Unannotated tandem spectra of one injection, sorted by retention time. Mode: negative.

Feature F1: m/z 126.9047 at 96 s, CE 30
126.9036 999

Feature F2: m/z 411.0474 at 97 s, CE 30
201.0168 999
375.0700 603

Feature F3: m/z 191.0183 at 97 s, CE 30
127.0383 999

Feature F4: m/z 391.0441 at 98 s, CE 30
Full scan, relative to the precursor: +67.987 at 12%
216.9904 999
135.0439 325

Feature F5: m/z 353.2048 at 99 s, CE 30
191.0560 999
135.0447 956
179.0344 349
134.0369 106
161.0246 56
191.1399 49
127.0389 48
173.0445 35
135.1133 32
155.0359 29
111.0436 28
107.0497 24
117.0339 13
133.0297 11

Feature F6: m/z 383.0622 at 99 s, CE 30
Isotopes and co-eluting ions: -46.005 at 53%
149.0592 999

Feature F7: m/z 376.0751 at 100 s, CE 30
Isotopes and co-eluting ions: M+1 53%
179.0380 999
202.0216 828
158.0288 783

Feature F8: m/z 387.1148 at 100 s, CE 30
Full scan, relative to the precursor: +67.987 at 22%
155.6667 999

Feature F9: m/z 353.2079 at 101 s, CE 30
191.0557 999
135.0447 725
179.0347 313
134.0366 95
173.0464 35
161.0243 35
135.1120 32
127.0395 26
155.0349 22
191.1517 21
191.1285 21
107.0497 14
191.1383 10

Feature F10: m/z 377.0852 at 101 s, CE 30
133.0297 999
202.0160 435

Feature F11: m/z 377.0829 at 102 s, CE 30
161.0251 999

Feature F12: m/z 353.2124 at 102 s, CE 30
191.0558 999
135.0448 782
179.0347 316
134.0371 75
191.1306 45
155.0343 31
161.0242 29
173.0473 23
127.0386 22
133.0280 21
171.0276 19
107.0497 18
111.0436 15
135.1270 14

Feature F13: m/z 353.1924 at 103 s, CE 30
191.0557 999
135.0449 729
179.0343 344
134.0364 56
161.0246 38
127.0400 32
111.0460 24
173.0422 23
191.1408 22
155.0339 22
133.0281 19
191.1579 12

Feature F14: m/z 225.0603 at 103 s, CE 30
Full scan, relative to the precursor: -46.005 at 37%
201.3402 999

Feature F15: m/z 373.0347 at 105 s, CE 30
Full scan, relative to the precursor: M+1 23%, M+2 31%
149.0599 999
219.0307 896
237.0411 571
147.0464 507
175.0253 407

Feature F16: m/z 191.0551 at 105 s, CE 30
178.0884 999

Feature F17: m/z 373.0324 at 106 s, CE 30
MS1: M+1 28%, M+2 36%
149.0611 999
115.0035 500

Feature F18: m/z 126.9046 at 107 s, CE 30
126.9042 999

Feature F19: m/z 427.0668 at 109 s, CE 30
271.1000 999
179.0349 883

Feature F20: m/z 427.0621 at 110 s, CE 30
271.0979 999
242.0601 520

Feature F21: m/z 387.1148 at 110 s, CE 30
135.0469 999

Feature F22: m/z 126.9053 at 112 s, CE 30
126.9042 999

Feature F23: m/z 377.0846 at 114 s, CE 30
135.0456 999

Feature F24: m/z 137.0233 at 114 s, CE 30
136.0149 999

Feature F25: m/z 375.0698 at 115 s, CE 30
201.0142 999

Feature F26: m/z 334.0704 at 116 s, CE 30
192.7560 999

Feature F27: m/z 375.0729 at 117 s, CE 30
201.0175 999

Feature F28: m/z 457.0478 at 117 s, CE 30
135.0446 999

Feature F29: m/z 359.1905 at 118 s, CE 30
242.0576 999
135.0443 819
161.0601 456
109.0289 452
108.0213 304
241.0499 190
149.0596 169
162.0684 167
271.0977 163
179.0353 114
243.0654 111
255.0647 93
121.0304 75
134.0362 68

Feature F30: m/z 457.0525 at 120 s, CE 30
110.7799 999

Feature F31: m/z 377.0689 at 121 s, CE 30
135.0450 999
179.0357 676

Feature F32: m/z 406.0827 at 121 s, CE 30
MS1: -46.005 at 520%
136.0484 999
179.0337 769
135.0458 738
180.0365 471
150.0633 417

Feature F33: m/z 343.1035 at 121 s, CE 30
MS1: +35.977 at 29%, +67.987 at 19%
121.0284 999

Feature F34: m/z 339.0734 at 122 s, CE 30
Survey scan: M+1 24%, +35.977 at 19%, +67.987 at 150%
177.0196 999

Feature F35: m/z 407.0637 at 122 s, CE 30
175.0240 999
115.0049 494

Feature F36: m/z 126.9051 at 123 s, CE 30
126.9042 999

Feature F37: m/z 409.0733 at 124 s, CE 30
135.0442 999

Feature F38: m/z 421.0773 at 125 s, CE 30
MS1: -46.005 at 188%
201.0172 999
173.0463 508
375.0046 491
157.0269 449
375.0704 429

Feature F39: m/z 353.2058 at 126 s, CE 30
135.0447 999
191.0557 773
173.0451 642
179.0352 242
111.0443 54
134.0366 54
127.0393 51
155.0360 42
178.8879 29

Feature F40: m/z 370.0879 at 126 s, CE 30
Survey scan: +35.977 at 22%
207.0523 999
298.9574 244

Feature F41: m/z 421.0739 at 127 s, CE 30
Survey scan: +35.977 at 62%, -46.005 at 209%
201.0162 999
179.0331 884

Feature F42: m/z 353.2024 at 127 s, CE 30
135.0447 999
173.0446 661
191.0556 617
179.0344 405
134.0361 71
161.0244 50
111.0444 46
109.0293 38
137.0258 30
135.0079 23

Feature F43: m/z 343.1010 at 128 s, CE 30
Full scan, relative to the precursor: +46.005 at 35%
311.3368 999

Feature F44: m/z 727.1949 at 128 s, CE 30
535.7618 999

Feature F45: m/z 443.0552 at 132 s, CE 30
201.0170 999

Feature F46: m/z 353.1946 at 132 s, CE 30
135.0446 999
191.0558 739
173.0448 661
179.0352 362
155.0346 55
161.0243 53
133.0290 43
137.0229 41
134.0355 40
127.0397 39
109.0286 36
316.7172 17

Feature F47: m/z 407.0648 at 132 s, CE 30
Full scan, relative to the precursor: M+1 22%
241.0031 999
348.7322 502

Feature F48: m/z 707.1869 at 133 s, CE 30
707.1891 999
173.0444 703
191.0569 535
436.0298 320

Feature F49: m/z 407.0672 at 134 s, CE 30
241.0030 999
177.0182 568
166.2236 229

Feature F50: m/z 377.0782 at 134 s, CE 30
135.0446 999

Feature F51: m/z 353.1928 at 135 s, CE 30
135.0445 999
191.0558 605
173.0453 602
179.0347 467
137.0242 73
111.0450 53
134.0383 49
161.0247 37
135.1089 32
107.0498 32
111.0082 32
155.0336 29
134.0082 20
109.0294 17

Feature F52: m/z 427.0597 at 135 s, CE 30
179.0336 999
135.0441 653
391.0668 472

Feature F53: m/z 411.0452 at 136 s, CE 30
201.0177 999

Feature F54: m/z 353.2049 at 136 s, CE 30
135.0448 999
191.0555 612
173.0455 585
179.0352 398
137.0241 81
134.0359 70
161.0229 37
108.0213 32
155.0341 31
111.0422 19
135.1145 15

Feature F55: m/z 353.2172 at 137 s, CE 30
135.0448 999
191.0559 566
173.0449 522
179.0338 346
137.0239 77
134.0371 58
133.0277 53
127.0404 47
111.0449 45
161.0231 38
155.0337 38

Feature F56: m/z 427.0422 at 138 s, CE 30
179.0348 999
391.0658 959

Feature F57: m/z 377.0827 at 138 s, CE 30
135.0444 999
177.0191 899

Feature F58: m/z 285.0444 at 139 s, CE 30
119.0491 999

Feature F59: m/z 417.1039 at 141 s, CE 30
152.0110 999

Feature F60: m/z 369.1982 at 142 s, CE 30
207.0508 999
129.0193 48
127.0392 47
109.0284 38
147.0315 20
101.0247 15
207.1274 11

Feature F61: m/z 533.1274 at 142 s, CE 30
191.0557 999

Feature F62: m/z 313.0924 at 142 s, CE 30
179.0376 999

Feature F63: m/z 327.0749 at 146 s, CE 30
135.0435 999

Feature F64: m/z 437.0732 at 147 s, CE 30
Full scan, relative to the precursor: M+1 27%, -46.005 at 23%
391.0671 999

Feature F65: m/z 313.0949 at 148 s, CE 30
151.0405 999
135.0450 350
108.0226 247

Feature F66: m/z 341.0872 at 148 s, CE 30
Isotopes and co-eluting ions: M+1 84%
135.0449 999
134.0374 140
179.0305 83

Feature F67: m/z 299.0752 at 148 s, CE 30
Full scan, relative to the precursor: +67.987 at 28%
126.9046 999
137.0246 724

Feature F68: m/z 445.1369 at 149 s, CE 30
161.0240 999
258.0184 185

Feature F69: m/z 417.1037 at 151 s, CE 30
152.0097 999

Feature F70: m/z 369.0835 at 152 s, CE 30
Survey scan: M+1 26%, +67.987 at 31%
207.0510 999

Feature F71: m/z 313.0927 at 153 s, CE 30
151.0396 999

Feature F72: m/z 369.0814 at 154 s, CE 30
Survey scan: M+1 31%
207.0520 999

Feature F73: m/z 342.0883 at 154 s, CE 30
134.0479 999

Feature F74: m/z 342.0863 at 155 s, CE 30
135.0435 999

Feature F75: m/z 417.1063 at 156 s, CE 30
152.0100 999
417.1030 643

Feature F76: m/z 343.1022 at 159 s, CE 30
135.0457 999

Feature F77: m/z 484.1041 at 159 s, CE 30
167.0164 999

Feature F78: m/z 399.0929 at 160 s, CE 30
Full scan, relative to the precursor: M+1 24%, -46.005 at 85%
135.0447 999

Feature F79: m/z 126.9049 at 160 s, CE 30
126.9047 999

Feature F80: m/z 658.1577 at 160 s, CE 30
192.9968 999

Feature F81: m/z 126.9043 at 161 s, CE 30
126.9025 999

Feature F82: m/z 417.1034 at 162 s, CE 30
152.0114 999

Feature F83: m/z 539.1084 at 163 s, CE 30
377.0536 999
486.1319 479

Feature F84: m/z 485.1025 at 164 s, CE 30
167.0173 999
168.0220 714

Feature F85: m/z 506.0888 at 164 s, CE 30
294.0715 999
181.1878 249

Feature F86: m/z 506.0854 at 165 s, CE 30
221.0544 999

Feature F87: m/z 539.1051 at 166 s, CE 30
241.0022 999

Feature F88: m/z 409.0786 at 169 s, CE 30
201.0173 999
157.0244 199
135.0455 161
179.0375 140

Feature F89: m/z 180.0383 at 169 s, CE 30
136.0483 999

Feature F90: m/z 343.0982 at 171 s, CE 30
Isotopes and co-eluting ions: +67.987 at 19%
137.0597 999
181.0508 393
137.0511 297

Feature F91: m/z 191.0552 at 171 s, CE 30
112.3604 999

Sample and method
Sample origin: Ipomoea batatas
Instrument: Shimadzu LCMS-9030
Method: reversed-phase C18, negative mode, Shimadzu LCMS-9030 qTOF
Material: leaves
Strain: Jane
Extract: 80% methanol
Sample: number: 2
Study: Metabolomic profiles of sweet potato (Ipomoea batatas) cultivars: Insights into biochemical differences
